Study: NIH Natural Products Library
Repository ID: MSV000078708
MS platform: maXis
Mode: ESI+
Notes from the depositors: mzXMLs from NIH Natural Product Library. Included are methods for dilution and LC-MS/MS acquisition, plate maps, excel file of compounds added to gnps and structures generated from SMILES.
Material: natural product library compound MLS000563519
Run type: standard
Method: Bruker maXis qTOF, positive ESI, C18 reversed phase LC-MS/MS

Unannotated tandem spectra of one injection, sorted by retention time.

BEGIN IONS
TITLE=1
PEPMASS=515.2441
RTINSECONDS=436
105.001 19
107.057 16
108.081 15
115.021 39
128.947 17
131.108 19
143.016 100
144.016 19
145.021 16
161.027 20
191.063 16
191.972 20
228.094 16
347.223 16
362.751 17
404.221 21
441.137 17
515.248 21
END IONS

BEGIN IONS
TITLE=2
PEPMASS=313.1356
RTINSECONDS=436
99.044 100
124.116 32
127.039 94
128.054 21
147.116 29
183.101 24
184.882 30
186.040 25
195.176 35
220.033 12
236.028 3
248.142 3
297.116 24
298.167 12
299.147 28
311.225 21
END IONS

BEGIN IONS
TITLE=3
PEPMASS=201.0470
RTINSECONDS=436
96.939 35
120.900 39
127.049 47
143.074 28
145.078 24
146.075 11
155.073 34
169.076 100
172.110 32
183.085 24
186.104 34
187.111 39
187.130 32
199.130 29
END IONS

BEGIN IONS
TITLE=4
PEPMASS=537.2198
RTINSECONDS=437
164.961 87
184.887 74
186.089 66
222.953 66
250.272 73
252.316 66
255.236 69
266.974 76
274.882 66
299.343 69
370.205 68
398.086 76
418.070 81
425.238 82
455.073 100
489.333 73
534.479 69
537.225 68
END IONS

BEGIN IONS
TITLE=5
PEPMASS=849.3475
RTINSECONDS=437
132.988 4
217.108 3
273.126 3
294.210 4
316.847 3
355.066 4
361.001 4
417.212 3
459.755 4
515.093 4
537.137 3
537.392 100
538.395 38
539.396 20
540.400 7
543.378 5
809.982 3
845.656 3
END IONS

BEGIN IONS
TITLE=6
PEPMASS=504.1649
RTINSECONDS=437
107.051 21
121.069 23
145.109 24
162.126 64
165.122 22
181.132 21
190.123 46
191.137 21
208.158 27
236.125 100
252.116 36
254.133 55
330.164 51
332.183 48
390.250 23
444.308 43
449.275 24
501.355 30
END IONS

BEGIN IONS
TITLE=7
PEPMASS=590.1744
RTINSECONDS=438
191.145 31
192.941 30
205.105 28
216.152 36
234.146 51
235.130 50
244.129 43
262.138 36
280.155 29
281.297 32
320.158 29
320.867 29
358.218 32
371.138 31
480.341 28
504.327 32
530.344 100
587.547 28
END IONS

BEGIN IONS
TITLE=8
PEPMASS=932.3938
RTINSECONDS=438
174.058 10
197.199 11
265.957 16
306.169 30
307.162 12
309.134 11
336.862 12
373.284 12
416.278 15
417.285 11
418.292 100
419.298 23
421.248 13
524.860 10
537.387 85
538.393 30
539.386 27
540.404 9
END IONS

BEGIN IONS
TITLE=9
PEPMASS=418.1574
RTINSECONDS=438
161.096 62
178.083 66
178.131 100
204.228 78
206.084 69
207.123 66
244.929 9
288.206 72
297.277 53
304.138 40
306.158 78
349.216 9
END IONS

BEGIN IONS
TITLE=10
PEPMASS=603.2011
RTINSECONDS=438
102.067 51
148.141 46
207.117 41
223.146 53
236.931 47
238.143 39
245.122 40
249.070 46
269.152 50
362.192 44
381.994 39
414.270 39
450.271 38
521.392 39
537.391 100
538.398 56
545.388 47
601.461 43
END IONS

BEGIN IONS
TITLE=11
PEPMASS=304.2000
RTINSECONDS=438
113.059 98
119.130 10
145.011 53
212.230 100
213.240 59
246.102 65
295.054 10
END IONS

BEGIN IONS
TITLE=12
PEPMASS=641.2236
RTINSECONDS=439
108.085 65
121.013 81
121.040 48
122.010 48
137.006 100
153.013 77
182.942 49
208.170 61
226.953 57
244.104 70
275.235 55
283.266 84
392.301 60
537.389 51
557.197 81
606.937 61
639.406 63
639.619 78
END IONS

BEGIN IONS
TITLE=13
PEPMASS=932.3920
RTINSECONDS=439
137.007 14
153.055 16
166.961 14
217.968 14
226.950 14
250.965 14
274.107 14
277.329 13
304.146 31
332.819 14
416.280 56
418.290 100
419.296 32
420.309 14
420.470 13
537.394 51
538.395 41
561.405 13
END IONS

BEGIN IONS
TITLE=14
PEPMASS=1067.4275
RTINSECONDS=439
197.974 32
245.958 37
274.140 32
291.890 41
314.178 29
401.448 29
419.190 34
454.402 31
502.323 37
537.392 100
537.502 36
552.421 29
553.252 97
553.364 95
554.374 53
555.357 41
643.031 32
734.892 31
END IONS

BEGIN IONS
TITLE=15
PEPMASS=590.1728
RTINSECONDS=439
162.093 43
173.130 70
174.127 49
177.094 49
186.129 45
199.089 45
216.141 90
259.839 46
278.145 48
310.306 45
359.132 49
418.229 43
439.149 45
449.249 50
470.322 43
529.320 51
530.345 100
533.320 46
END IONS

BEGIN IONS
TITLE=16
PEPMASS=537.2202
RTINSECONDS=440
109.103 41
143.093 38
179.105 42
184.887 53
258.897 48
269.184 38
300.053 42
360.057 38
369.202 100
375.110 39
413.817 38
414.777 40
425.169 42
432.182 47
460.896 39
477.312 40
525.107 40
533.835 41
END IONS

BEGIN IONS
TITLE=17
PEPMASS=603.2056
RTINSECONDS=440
137.082 48
197.021 45
210.987 57
211.103 53
223.147 46
269.154 51
277.151 66
337.136 50
353.209 46
389.201 54
395.291 44
437.326 46
491.264 43
521.402 61
537.387 100
543.382 85
558.316 55
599.419 55
END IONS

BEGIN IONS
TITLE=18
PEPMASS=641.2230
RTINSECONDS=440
137.005 55
138.005 49
155.006 46
157.100 45
189.084 54
250.162 54
255.230 62
283.260 87
391.299 100
397.328 54
432.290 51
538.404 56
576.899 49
600.404 58
606.408 47
606.895 51
639.408 68
641.231 47
END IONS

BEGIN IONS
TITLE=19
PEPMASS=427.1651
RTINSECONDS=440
119.097 64
121.071 49
133.089 70
141.062 100
149.085 51
156.024 74
158.099 69
158.964 28
256.064 41
275.298 59
309.290 90
311.302 66
349.155 61
380.374 48
410.669 21
410.846 31
411.678 33
425.284 13
END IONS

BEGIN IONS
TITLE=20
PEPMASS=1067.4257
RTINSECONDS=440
158.961 20
231.110 20
313.174 20
345.235 21
377.200 24
418.294 29
443.208 23
452.991 24
537.397 96
538.378 28
549.333 39
550.342 26
552.413 25
553.257 72
553.367 100
554.258 71
554.374 32
555.357 66
END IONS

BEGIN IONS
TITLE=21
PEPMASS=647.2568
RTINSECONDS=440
105.001 72
130.162 78
135.995 67
155.009 78
156.980 86
221.115 71
268.857 100
315.210 72
322.127 72
322.294 83
363.984 69
366.872 66
401.855 67
529.334 71
538.390 67
561.402 81
562.415 95
571.319 78
END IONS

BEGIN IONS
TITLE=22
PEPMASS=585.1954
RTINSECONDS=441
153.056 54
158.961 42
184.888 99
226.953 43
229.042 54
243.204 50
243.943 46
309.119 46
315.941 48
318.191 47
364.269 44
413.236 45
416.253 42
421.255 100
422.259 69
441.329 48
491.008 51
582.377 42
END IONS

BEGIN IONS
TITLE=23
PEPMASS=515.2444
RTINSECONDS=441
105.000 14
114.995 8
115.021 29
133.030 13
143.017 100
144.016 16
155.071 7
161.022 14
161.026 8
174.128 8
175.115 11
220.125 9
237.063 7
249.133 8
301.227 7
345.205 7
366.856 8
477.214 8
END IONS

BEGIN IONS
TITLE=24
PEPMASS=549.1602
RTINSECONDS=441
161.070 27
173.052 27
173.075 23
207.058 25
217.122 26
306.166 27
364.820 25
377.192 59
378.198 30
379.211 26
435.254 25
437.211 100
438.230 24
489.310 35
490.322 27
546.415 23
547.345 33
547.388 49
END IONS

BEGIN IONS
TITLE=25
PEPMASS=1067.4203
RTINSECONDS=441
226.952 23
313.188 20
374.170 24
483.268 20
496.182 20
537.392 100
538.394 37
539.368 28
539.428 22
549.329 32
550.333 38
553.258 61
553.370 90
554.377 58
555.376 57
590.376 26
708.084 20
833.874 22
END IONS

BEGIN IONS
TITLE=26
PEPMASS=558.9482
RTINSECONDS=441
158.964 37
184.896 100
220.054 42
244.161 35
300.702 34
310.325 40
372.186 27
375.229 46
407.681 29
417.180 38
478.285 43
479.247 49
530.214 28
545.403 30
555.634 18
556.348 22
557.362 36
557.409 40
END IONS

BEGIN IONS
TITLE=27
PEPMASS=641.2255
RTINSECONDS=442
115.851 22
121.012 100
125.105 18
133.103 18
137.007 21
145.045 19
153.003 31
171.016 16
240.940 17
269.259 18
310.173 16
332.918 17
372.155 18
373.292 27
385.254 18
391.309 30
400.181 17
572.317 18
END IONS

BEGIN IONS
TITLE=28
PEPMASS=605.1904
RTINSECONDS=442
116.022 18
187.103 15
189.147 17
196.987 15
200.153 15
201.123 16
259.137 18
287.116 17
292.146 15
379.366 19
537.393 58
538.393 27
543.343 29
543.375 17
562.378 17
602.363 33
603.313 17
603.442 100
END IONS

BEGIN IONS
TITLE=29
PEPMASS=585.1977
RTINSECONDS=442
149.053 62
153.035 69
154.130 74
183.068 66
207.129 63
214.120 63
236.102 63
260.115 74
276.118 62
289.183 85
293.177 76
335.201 82
343.152 71
345.172 69
392.030 65
421.249 100
473.251 100
529.316 90
END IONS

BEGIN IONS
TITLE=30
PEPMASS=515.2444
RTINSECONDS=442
115.022 28
133.032 13
137.058 13
143.017 100
157.107 10
175.111 31
202.124 25
203.126 16
220.136 22
248.134 37
249.132 12
266.138 15
275.181 15
303.166 12
344.179 13
345.184 11
404.201 12
456.308 30
END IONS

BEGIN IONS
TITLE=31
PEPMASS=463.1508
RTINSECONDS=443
105.069 80
184.883 47
213.979 84
233.014 53
284.193 25
299.058 87
307.093 56
313.065 100
329.101 51
333.168 55
351.180 65
397.201 75
460.328 64
461.310 55
END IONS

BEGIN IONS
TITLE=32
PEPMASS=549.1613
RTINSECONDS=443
115.960 57
117.960 68
134.056 75
162.066 63
179.072 92
187.106 59
189.119 68
205.091 64
225.076 64
259.150 61
281.078 64
377.199 100
378.198 80
437.218 88
489.318 85
489.391 60
490.321 87
509.275 59
END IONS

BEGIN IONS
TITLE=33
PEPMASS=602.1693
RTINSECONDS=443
128.934 24
228.134 29
230.126 35
232.762 21
246.144 48
256.138 33
274.137 36
292.157 69
293.154 36
370.199 29
422.305 22
482.318 29
517.369 25
537.389 100
538.390 21
542.347 61
543.346 27
561.359 29
END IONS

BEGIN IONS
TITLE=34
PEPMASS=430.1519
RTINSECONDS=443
158.082 25
192.101 8
202.115 7
234.999 26
273.047 34
309.273 22
311.294 58
312.311 34
318.163 100
319.176 26
320.172 30
330.775 41
340.345 19
387.284 21
427.302 18
427.331 21
428.329 25
END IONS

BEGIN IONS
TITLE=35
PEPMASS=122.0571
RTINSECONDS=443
106.067 100
107.075 91
END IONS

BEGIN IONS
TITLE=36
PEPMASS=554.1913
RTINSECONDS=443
107.082 45
118.917 47
162.136 49
179.062 48
183.066 51
217.044 56
223.093 46
226.954 47
233.081 52
248.120 48
308.140 47
379.253 46
384.118 76
421.987 46
485.298 100
522.802 49
551.633 80
552.351 47
END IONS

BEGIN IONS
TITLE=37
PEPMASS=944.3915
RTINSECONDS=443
256.966 3
262.074 3
285.358 3
295.123 4
299.109 3
318.166 8
319.158 4
370.215 3
410.750 3
428.677 3
430.291 100
431.295 32
432.301 8
457.309 3
537.394 54
538.393 28
538.440 6
539.392 6
END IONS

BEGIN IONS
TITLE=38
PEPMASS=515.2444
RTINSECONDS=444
105.000 29
115.023 52
119.051 22
123.043 16
133.028 22
143.017 82
144.023 23
147.116 22
175.112 42
202.121 100
220.137 28
230.119 23
248.125 69
266.138 38
344.185 46
345.189 29
404.203 43
456.305 80
END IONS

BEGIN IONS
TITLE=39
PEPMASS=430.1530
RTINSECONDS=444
101.084 26
170.862 24
199.113 30
226.948 24
244.086 24
262.103 16
262.151 30
278.033 21
290.146 21
303.164 24
311.283 28
312.301 23
318.171 100
319.161 46
340.106 17
418.824 23
427.332 48
428.294 17
END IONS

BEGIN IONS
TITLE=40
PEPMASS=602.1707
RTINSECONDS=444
145.062 30
150.124 29
201.126 28
228.137 67
229.122 22
246.151 45
256.131 45
292.155 73
370.207 23
430.214 68
431.221 27
482.319 44
486.277 23
517.371 33
537.391 26
538.389 32
542.346 100
543.360 34
END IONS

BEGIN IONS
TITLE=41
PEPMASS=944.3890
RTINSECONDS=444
177.229 2
197.980 2
294.204 3
318.166 4
402.318 2
430.293 100
430.358 5
431.295 27
432.301 4
433.363 3
434.386 2
435.264 6
486.999 2
537.394 71
538.009 2
538.394 22
539.396 5
540.406 3
END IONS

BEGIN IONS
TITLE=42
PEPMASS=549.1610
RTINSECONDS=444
121.115 31
189.115 35
205.122 31
217.126 39
218.124 32
234.155 53
261.130 32
276.155 63
298.345 59
325.080 36
377.172 43
379.187 32
437.210 100
437.245 32
489.306 66
518.347 36
546.377 52
547.329 34
END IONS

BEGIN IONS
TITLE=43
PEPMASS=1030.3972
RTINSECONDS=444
209.012 3
221.106 2
248.127 11
266.135 14
267.140 4
344.183 5
400.245 3
404.197 8
456.310 9
457.309 5
460.259 3
460.947 2
485.305 3
496.860 2
516.329 100
517.333 35
518.339 11
519.333 3
END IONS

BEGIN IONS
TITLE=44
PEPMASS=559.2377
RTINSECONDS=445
150.129 46
182.082 49
223.189 47
277.306 81
281.295 49
288.108 46
301.212 100
302.204 74
327.846 68
328.051 44
367.913 60
385.109 44
419.239 53
429.279 59
445.209 44
506.579 46
555.855 49
557.461 44
END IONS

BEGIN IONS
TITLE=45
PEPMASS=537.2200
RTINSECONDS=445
143.019 56
144.985 62
165.117 61
210.078 65
294.207 64
297.724 65
363.179 84
369.200 80
370.210 100
424.193 53
425.247 77
443.363 59
447.337 57
468.063 60
477.815 53
485.244 53
512.320 60
520.048 53
END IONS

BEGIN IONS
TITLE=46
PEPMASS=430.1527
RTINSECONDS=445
109.099 15
135.120 15
158.969 20
168.157 12
170.971 13
172.072 17
175.113 11
223.126 14
263.115 14
264.933 13
311.294 14
312.298 16
318.169 100
319.165 27
375.229 12
375.322 12
427.336 20
428.341 13
END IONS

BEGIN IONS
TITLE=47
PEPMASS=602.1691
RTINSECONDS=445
145.063 33
151.136 25
219.143 31
228.139 99
246.145 79
247.136 24
256.135 55
274.143 50
292.154 98
370.201 27
371.198 22
430.218 59
482.320 36
490.234 40
537.395 70
538.389 22
542.342 100
543.359 50
END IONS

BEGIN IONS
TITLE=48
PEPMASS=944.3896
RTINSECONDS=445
226.946 4
290.176 3
293.034 3
318.165 6
319.175 3
362.713 2
373.154 2
430.291 100
431.295 36
432.298 3
435.274 3
452.229 3
502.314 2
535.147 3
537.393 45
538.399 16
539.393 7
942.695 3
END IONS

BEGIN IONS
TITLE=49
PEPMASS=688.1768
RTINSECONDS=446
98.030 34
125.123 38
173.081 54
175.034 38
254.155 44
255.170 39
272.168 33
285.251 38
286.149 33
291.151 33
300.149 52
336.175 52
456.250 34
516.464 34
568.368 38
628.378 64
629.418 100
685.429 38
END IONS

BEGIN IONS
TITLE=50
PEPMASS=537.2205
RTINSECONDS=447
140.142 34
166.088 34
193.104 34
200.128 35
218.077 31
238.109 37
239.254 32
251.135 33
258.868 32
260.876 30
298.353 41
302.928 30
362.440 32
364.178 32
367.085 34
369.207 100
375.221 34
471.238 32
END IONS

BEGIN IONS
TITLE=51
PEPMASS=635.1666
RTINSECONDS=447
205.088 58
229.006 43
251.091 41
333.226 41
403.210 59
435.254 45
463.227 53
464.274 43
523.263 56
537.388 81
538.398 45
573.386 46
575.357 64
576.351 47
631.351 42
632.415 69
633.406 100
633.441 50
END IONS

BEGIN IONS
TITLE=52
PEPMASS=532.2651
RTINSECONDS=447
95.050 19
105.001 20
116.026 20
119.089 20
133.030 21
140.960 27
143.016 100
181.116 18
194.970 22
207.137 21
218.001 20
219.110 21
242.763 18
330.102 21
423.202 18
480.289 23
511.320 23
529.375 27
END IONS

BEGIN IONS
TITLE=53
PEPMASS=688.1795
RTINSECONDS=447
148.944 48
172.092 44
173.081 100
220.922 43
254.152 58
282.143 39
300.161 53
309.283 39
318.165 38
401.237 41
411.274 39
473.223 39
491.352 43
568.373 37
570.515 38
629.398 58
631.401 81
686.425 40
END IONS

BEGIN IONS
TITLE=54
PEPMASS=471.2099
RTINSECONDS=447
107.055 75
116.057 97
128.945 57
162.936 74
167.839 59
172.113 69
172.142 66
174.027 66
184.882 52
196.136 59
220.074 74
233.166 92
239.118 44
248.145 100
361.285 56
443.959 49
447.236 62
469.392 61
END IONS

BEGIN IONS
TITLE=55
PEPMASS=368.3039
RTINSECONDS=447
107.088 100
122.100 58
170.010 91
208.980 87
283.133 80
293.358 98
298.157 100
305.835 84
325.314 82
329.711 67
365.131 38
END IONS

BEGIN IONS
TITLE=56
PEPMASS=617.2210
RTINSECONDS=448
95.896 23
154.979 22
169.945 23
170.935 21
219.007 20
232.953 21
240.958 100
242.097 22
242.962 27
259.031 21
261.031 24
409.150 42
410.140 27
536.801 24
537.396 39
577.334 35
578.338 44
579.325 23
END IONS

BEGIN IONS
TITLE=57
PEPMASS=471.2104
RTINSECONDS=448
116.054 45
123.081 51
129.146 60
171.143 41
172.117 100
211.129 40
231.170 52
253.874 65
275.840 57
291.758 50
306.127 45
311.292 41
329.177 40
362.194 49
364.287 48
388.157 51
398.952 60
415.746 52
END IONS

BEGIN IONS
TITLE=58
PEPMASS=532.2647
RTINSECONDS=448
115.021 71
143.018 71
144.025 93
145.005 85
149.131 80
170.054 100
174.022 68
175.116 75
209.268 88
245.128 75
276.127 71
283.726 71
287.072 68
381.796 86
443.128 81
495.335 86
515.441 76
529.396 86
END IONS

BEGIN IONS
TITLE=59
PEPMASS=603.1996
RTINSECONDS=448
106.977 16
110.026 13
145.061 14
154.979 13
174.813 13
223.149 14
224.153 13
250.136 14
283.026 16
325.208 21
361.206 20
387.268 14
537.390 100
538.399 21
542.344 14
543.377 27
601.345 13
601.472 23
END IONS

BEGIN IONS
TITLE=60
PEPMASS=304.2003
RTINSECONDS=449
128.146 30
134.944 20
161.076 20
162.080 20
176.041 27
200.984 16
212.232 100
220.979 23
249.966 20
END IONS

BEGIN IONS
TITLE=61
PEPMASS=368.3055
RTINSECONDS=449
123.081 71
136.079 77
142.159 67
148.929 75
167.095 71
225.003 94
324.323 100
351.710 69
353.403 83
END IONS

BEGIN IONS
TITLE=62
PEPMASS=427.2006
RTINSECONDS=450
121.029 64
121.839 93
149.133 100
167.026 65
182.958 73
207.851 47
247.240 64
288.281 73
298.188 35
311.301 67
321.655 98
326.021 55
366.411 60
420.018 35
420.838 42
421.324 58
424.513 42
425.075 73
END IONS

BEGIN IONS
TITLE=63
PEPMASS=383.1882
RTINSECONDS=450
108.862 98
123.046 70
178.838 70
195.089 63
202.163 9
228.174 9
233.945 35
270.884 80
315.100 100
325.335 31
341.076 43
353.097 41
366.372 41
381.233 50
END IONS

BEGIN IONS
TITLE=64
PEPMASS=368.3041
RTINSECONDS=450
150.020 71
161.850 73
179.134 10
184.885 90
212.053 90
275.193 63
284.220 71
336.172 94
366.283 100
END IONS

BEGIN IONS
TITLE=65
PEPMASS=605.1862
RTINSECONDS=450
103.041 26
133.105 25
139.123 25
161.094 24
188.112 26
199.004 25
201.132 30
251.140 28
274.143 36
276.995 30
437.324 42
473.271 24
521.399 35
537.393 100
538.389 37
539.390 47
543.367 50
603.401 43
END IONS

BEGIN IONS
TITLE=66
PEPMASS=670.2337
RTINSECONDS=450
107.967 51
148.042 38
214.104 44
231.195 40
233.175 43
243.949 37
249.165 37
283.266 100
284.267 36
308.287 36
312.320 45
313.068 44
314.200 43
325.206 37
361.223 45
485.305 36
537.392 44
563.398 36
END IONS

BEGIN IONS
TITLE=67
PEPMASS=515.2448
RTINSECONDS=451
98.994 6
104.999 17
107.965 5
115.021 32
116.028 5
121.049 5
126.169 5
133.031 19
133.926 5
143.016 100
144.021 28
144.846 5
145.014 7
161.027 11
212.062 5
422.105 5
456.293 5
495.309 5
END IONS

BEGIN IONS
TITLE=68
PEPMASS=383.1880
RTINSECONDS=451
128.063 63
153.134 84
184.891 70
186.130 100
187.149 74
242.199 37
253.193 25
284.012 46
325.131 9
375.214 54
END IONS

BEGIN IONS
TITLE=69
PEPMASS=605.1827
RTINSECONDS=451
100.928 15
127.137 13
135.127 14
150.913 16
205.137 17
223.145 17
274.154 16
305.160 22
410.282 13
482.481 14
521.392 15
537.391 100
538.392 36
539.399 25
540.386 13
543.354 17
553.343 12
603.419 17
END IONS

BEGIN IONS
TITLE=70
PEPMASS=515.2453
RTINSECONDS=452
104.967 5
105.001 9
107.882 4
115.022 42
115.042 5
129.070 4
133.034 13
142.895 5
142.912 6
143.016 100
144.020 16
145.010 8
158.959 4
161.025 11
162.032 6
301.202 5
329.217 5
429.326 4
END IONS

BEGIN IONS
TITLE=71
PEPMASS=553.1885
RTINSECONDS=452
129.062 35
148.080 33
171.062 33
179.003 37
184.893 32
190.129 42
190.167 35
191.110 32
239.161 33
323.166 36
328.008 36
329.195 40
378.231 31
471.372 38
518.347 39
550.623 100
551.356 50
551.647 33
END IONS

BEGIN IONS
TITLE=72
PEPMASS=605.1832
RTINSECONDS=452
195.000 17
205.139 17
213.005 15
222.867 16
279.102 12
281.849 13
410.267 12
445.289 11
521.390 12
537.041 12
537.396 100
538.392 22
543.365 15
544.397 13
572.657 12
603.385 12
603.418 14
603.483 12
END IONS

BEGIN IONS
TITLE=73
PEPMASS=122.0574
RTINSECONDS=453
102.292 54
106.065 95
107.073 100
END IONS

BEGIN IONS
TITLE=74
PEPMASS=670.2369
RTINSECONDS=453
139.020 70
156.945 60
159.984 69
192.030 57
201.796 71
219.063 69
233.117 59
250.190 64
283.263 66
285.254 60
311.155 59
311.320 63
337.816 80
347.791 67
516.341 60
538.381 100
618.381 63
630.516 57
END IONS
